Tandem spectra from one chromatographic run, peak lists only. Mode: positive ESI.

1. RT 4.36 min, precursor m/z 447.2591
++ (10–30 %): 81.0690 135.0774 143.1036 151.0383 185.1215 190.1248 191.1060 205.1230 213.1162 241.0523 241.1469 245.1373 260.1566 271.1540 291.1546 297.1372 391.2208 410.2276 431.2526 432.2607. +++ (30–70 %): 133.0868 227.1277 259.1577 411.2338 445.2592. ++++ (> 70 %): 133.0658 429.2472 447.2558.

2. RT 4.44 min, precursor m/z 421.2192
+ (≤ 10 %): 98.9763 121.1046 127.1133 137.1336 146.1022 184.0802 191.0420 221.1184 228.0972 281.1333 291.1379 321.1784 354.1747 375.2084 385.2557 387.2025 418.7365. ++ (10–30 %): 111.0801 125.0942 165.0818 179.1062 192.1467 211.0933 341.1937 403.2397 419.2065. +++ (30–70 %): 419.2456. ++++ (> 70 %): 421.2159.

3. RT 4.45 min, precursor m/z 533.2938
++ (10–30 %): 101.0586 103.0734 199.0998 217.0970 227.1270 235.1520 241.1235 283.1440 374.2362 401.2195 402.2092 402.2375 417.2330 495.3326 517.2581. +++ (30–70 %): 133.0885 147.0999 171.1006 181.0579 233.1192 245.1368 373.2205 419.2401 515.2873 516.2961 531.3354 531.6407. ++++ (> 70 %): 531.2937.

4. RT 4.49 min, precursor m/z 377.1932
+ (≤ 10 %): 111.0802 126.0653 154.1110 159.1019 167.0973 183.0988 185.1572 189.0436 191.1114 191.1350 207.1391 209.1296 221.1175 235.1268 247.0849 247.1750 268.1528 281.1969 284.1330 341.1933 341.2430 357.2179 360.2778 361.2021 361.2699 375.1798 375.2322. ++++ (> 70 %): 377.1968.

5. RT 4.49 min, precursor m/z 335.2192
+ (≤ 10 %): 95.0442 99.0763 111.0432 131.0889 135.1189 147.0778 153.0118 165.1072 171.0701 180.0888 200.1452 213.1256 217.0824 241.1570 245.1572 280.2351 289.2205 290.2220 292.2020 299.1624 305.7095 312.9937 313.1107 317.1716 317.2088 318.2059. ++ (10–30 %): 333.2058. ++++ (> 70 %): 335.2149.

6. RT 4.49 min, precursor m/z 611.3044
+ (≤ 10 %): 147.0794 147.1022 155.0749 207.1214 211.1181 253.1491 265.1445 285.1734 349.1924 409.1642 423.1884 423.2067 459.2099 515.2963 553.2875 565.1919 586.8006 587.3083 591.3198 608.2723. ++ (10–30 %): 153.0932 177.1148 351.1810 424.1975 437.2151 608.3098 609.3331. ++++ (> 70 %): 611.3063.

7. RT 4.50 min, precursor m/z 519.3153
++ (10–30 %): 103.0757 115.0744 125.0955 138.0240 144.0753 159.1020 173.0931 177.1192 184.1326 188.1067 197.1233 203.0726 217.1046 245.1389 277.2317 305.1910 331.2079 333.1716 359.2118 502.3143 516.2597. +++ (30–70 %): 89.0611 341.1936 387.2299 483.3045 501.3087 517.2409. ++++ (> 70 %): 517.3091.

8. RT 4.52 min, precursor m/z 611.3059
+ (≤ 10 %): 99.0781 111.0731 124.0797 127.0716 133.0830 184.0780 197.0809 213.1492 249.1872 265.1670 299.1362 302.1155 393.2281 403.1952 404.2380 411.2218 421.2404 423.1991 438.1996 539.2501 593.3022 608.3408 609.2304. ++ (10–30 %): 89.0609 227.1271 437.2171 609.3275. ++++ (> 70 %): 611.3029.

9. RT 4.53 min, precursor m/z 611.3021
+ (≤ 10 %): 99.0798 125.0935 133.0999 139.0786 175.1180 184.1108 218.1234 223.1118 245.1404 261.0535 280.1885 299.1130 377.2133 423.1995 439.2381 448.2361 512.1507 516.8072 593.3025 597.3478 608.3650 609.6954. ++ (10–30 %): 89.0586 173.1223 608.3151 609.3171 609.3447. ++++ (> 70 %): 611.3065.

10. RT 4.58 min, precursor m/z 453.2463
+ (≤ 10 %): 89.0587 121.0517 123.0811 125.0946 148.1195 151.1125 156.0433 157.1004 161.1377 179.1077 183.1026 187.1101 191.1270 197.1184 209.1147 210.0183 210.1427 223.0991 227.1421 243.1543 255.0949 265.1819 282.1043 325.1812 373.1825 438.2769. +++ (30–70 %): 451.2671. ++++ (> 70 %): 453.2482.

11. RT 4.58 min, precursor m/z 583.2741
+ (≤ 10 %): 116.0842 128.0639 133.0842 177.1105 193.1283 209.0748 209.1149 211.0968 213.1073 221.1292 245.1082 283.1748 351.2063 395.1685 418.2383 437.2388 500.2443 519.3011 533.3024 558.0172 563.3278 567.3133 579.8648 581.2543. ++ (10–30 %): 580.3412 581.3012 581.3569. ++++ (> 70 %): 583.2750.

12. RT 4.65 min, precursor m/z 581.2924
+ (≤ 10 %): 125.0933 165.0797 166.0930 177.1091 205.0811 245.1319 307.1062 327.9266 351.1765 363.2130 376.2353 395.1903 421.1973 425.2137 561.3536 572.8188 578.3783. ++ (10–30 %): 89.0587 115.0733 133.0828 191.1102 437.2720 521.3073 543.3117 561.3009 578.3277. ++++ (> 70 %): 579.3492 581.2907.

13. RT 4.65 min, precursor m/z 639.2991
++ (10–30 %): 124.0810 146.0985 169.1292 187.1064 227.1297 305.1621 319.1806 447.2446 571.3643 635.7962. +++ (30–70 %): 89.0579 133.0838 203.1047 225.0756 226.0797 250.1694 265.1029 273.1689 317.1444 336.2191 377.1956 437.2126 451.1795 621.3664 636.3654 637.2742. ++++ (> 70 %): 637.3264 637.3969.

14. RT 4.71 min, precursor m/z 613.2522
++ (10–30 %): 80.0498 89.0581 133.0880 135.1175 171.1033 199.0389 210.0573 213.0417 213.1112 227.1279 228.1328 253.0740 363.1519 415.2350 425.2210 426.1460 453.1784 457.1881 601.0340 611.0586 611.4786. +++ (30–70 %): 227.0609 245.0669 425.1504 439.1595 611.2878 611.3496. ++++ (> 70 %): 613.2553.

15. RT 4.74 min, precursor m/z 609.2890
+ (≤ 10 %): 89.0604 103.0375 137.0945 173.1193 175.1218 177.1104 197.0738 205.1403 209.0529 209.0760 227.1241 239.1312 263.0792 331.1848 343.1871 421.1781 423.1980 435.2024 436.2000 539.2880 576.3286 605.8633 606.3609 607.2672 607.3135 607.3450. ++ (10–30 %): 133.0850. ++++ (> 70 %): 609.2881.

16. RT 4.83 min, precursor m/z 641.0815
+++ (30–70 %): 87.0621 99.0404 101.0546 121.0564 177.1129 191.1332 203.0942 205.1138 227.1284 279.1755 383.1854 435.2384 495.2760 518.9838 567.2731 568.2829 570.3015 609.3397 623.3523 638.0613 638.3420 638.7664 639.2291. ++++ (> 70 %): 89.0602 133.0845 638.3724 639.3254 639.3512.

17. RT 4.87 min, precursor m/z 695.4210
+ (≤ 10 %): 102.0742 115.0717 172.1452 177.1126 225.1772 227.1254 239.1321 250.1540 251.0903 465.2766 479.2937 509.2637 523.3018 551.3062 567.3474 634.3536 639.3303 641.3687 665.3750 691.4001 692.7838. ++ (10–30 %): 133.0840 184.0731 692.4189 693.3369 693.3910 693.4371. ++++ (> 70 %): 695.4160.

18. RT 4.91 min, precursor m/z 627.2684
+ (≤ 10 %): 117.0861 121.1019 193.0855 194.0893 209.0485 209.1235 227.0590 263.0933 381.2580 438.2195 440.1719 589.3722 611.3378. ++ (10–30 %): 89.0601 133.0844 177.1095 213.1099 221.1385 245.0741 439.1640 457.1746 624.3049 625.0396 625.3208 625.3680. +++ (30–70 %): 227.1284. ++++ (> 70 %): 624.0322 627.2720.

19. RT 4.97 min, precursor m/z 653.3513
+ (≤ 10 %): 101.0591 109.0748 157.1021 162.1113 227.1264 247.1044 250.1795 267.1261 291.1547 298.1503 335.1822 599.3018 649.3759. ++ (10–30 %): 89.0578 115.0746 133.0825 177.1083 309.1923 407.2074 421.2184 583.3703 635.3669 650.7258 651.0676 651.2604 651.2994. +++ (30–70 %): 651.3631. ++++ (> 70 %): 653.3499.

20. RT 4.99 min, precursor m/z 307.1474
+ (≤ 10 %): 105.0734 126.0966 199.0690 223.0614 251.0314 291.3260. ++ (10–30 %): 97.1028 125.0953 171.0310 183.1075 189.1190 190.1181 191.0393 200.1633 201.0457 204.0710 209.0957 213.0537 217.0765 228.0580 262.2063 263.0826 291.1903 301.0971. +++ (30–70 %): 209.0487. ++++ (> 70 %): 227.0574 245.0712 307.1469.

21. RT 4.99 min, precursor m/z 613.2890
+ (≤ 10 %): 117.0536. ++ (10–30 %): 89.0595 101.0579 111.1187 124.0788 125.0994 173.1130 177.1160 195.1077 209.0480 213.1411 245.0710 263.0817 267.0874 301.0946 397.1446 415.2413 426.1893 426.2177 443.2044 451.2556 453.1797 579.3305 597.3424. +++ (30–70 %): 227.1262 425.1860 611.3242. ++++ (> 70 %): 613.2924.

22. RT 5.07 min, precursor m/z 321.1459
++ (10–30 %): 85.0692 97.1035 98.0385 125.0947 150.0732 151.0632 151.0789 153.0207 161.0624 165.0518 165.0956 167.1029 171.1062 178.0972 183.0349 189.0890 221.0903 227.1283 236.1041 243.1030 246.0760 319.1774. +++ (30–70 %): 176.0843 209.0438 227.0601 263.0833 321.1436. ++++ (> 70 %): 245.0672.

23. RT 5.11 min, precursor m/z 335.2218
+ (≤ 10 %): 79.0498 109.0951 111.1169 115.1099 120.0796 135.1110 145.1071 149.1288 162.1385 171.0985 201.1661 203.1353 231.1854 236.1010 253.0171 256.2004 263.1072 283.2087 284.1682 287.2431 301.2148 317.1822 317.2199 318.6852. ++ (10–30 %): 115.0227 133.0996 333.2041. ++++ (> 70 %): 335.2195.

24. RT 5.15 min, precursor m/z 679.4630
+ (≤ 10 %): 117.0956 147.1015 157.0869 161.1199 166.0915 168.1058 177.1147 188.1064 251.0711 253.1505 331.1792 353.2143 409.2146 431.8954 508.3139. ++ (10–30 %): 115.0750 133.0862 146.0913 173.0992 184.0767 209.1333 435.2430 676.3723 676.7468 677.3221 677.3840 677.4243. ++++ (> 70 %): 679.4600.

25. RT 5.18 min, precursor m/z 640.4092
++ (10–30 %): 87.0422 113.0665 117.0901 124.0840 131.0869 133.0864 143.1049 146.0927 159.0986 160.1156 184.0692 187.1030 195.1046 197.0783 199.1304 219.1177 227.0561 227.1250 267.1482 331.1897 371.2306 449.2129 625.3939 637.3862 638.7258. +++ (30–70 %): 89.0586 638.3240. ++++ (> 70 %): 637.3154.

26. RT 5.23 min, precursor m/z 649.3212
+ (≤ 10 %): 87.0402 89.0587 99.0790 111.0788 123.0805 129.1014 131.0686 133.0840 161.1184 167.1096 177.1104 206.1331 218.1337 221.1237 227.1238 257.1732 335.2192 337.2329 349.2005 461.2246 603.8157 629.3362 633.3652 646.0605 647.3374 647.7313. ++ (10–30 %): 647.3941. ++++ (> 70 %): 649.3194.

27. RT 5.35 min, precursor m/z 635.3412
+ (≤ 10 %): 89.0627 102.0620 116.0805 183.1079 189.1123 191.1090 202.1225 215.1472 227.1518 261.1489 305.1329 305.1915 317.1720 317.2144 321.1756 373.1673 409.2219 411.2346 447.2360 475.2654 521.3373 632.3228 632.4124 633.2624. ++ (10–30 %): 319.2217 633.3571 633.4102. ++++ (> 70 %): 635.3414.

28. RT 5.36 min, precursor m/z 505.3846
+ (≤ 10 %): 133.0867 159.1202 226.0996 282.2819 298.2751 351.3191 372.1601 454.3387. ++ (10–30 %): 225.0974 503.2971 503.3477. ++++ (> 70 %): 350.3156 505.3865.

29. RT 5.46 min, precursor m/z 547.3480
+ (≤ 10 %): 109.0992 116.0847 141.0938 157.0979 163.1145 171.0976 177.1033 199.1780 201.1577 283.1288 291.1962 295.1561 312.2333 315.2139 325.2751 327.1204 368.3295 369.2320 388.2397 435.3045 528.3870 529.3245 531.3360 545.2371 545.2722. ++ (10–30 %): 133.0865 545.3524. ++++ (> 70 %): 547.3484.

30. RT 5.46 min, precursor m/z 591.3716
+ (≤ 10 %): 89.0620 103.0776 119.0432 125.0959 138.0891 154.0825 167.1054 190.1165 192.0819 200.1032 255.1485 279.1515 287.1385 346.8749 374.3336 383.2099 400.2410 401.2344 410.3274 527.9864 555.3564 571.3796 573.3879 588.3489 588.4135. ++ (10–30 %): 589.3304 589.3749. ++++ (> 70 %): 591.3710.
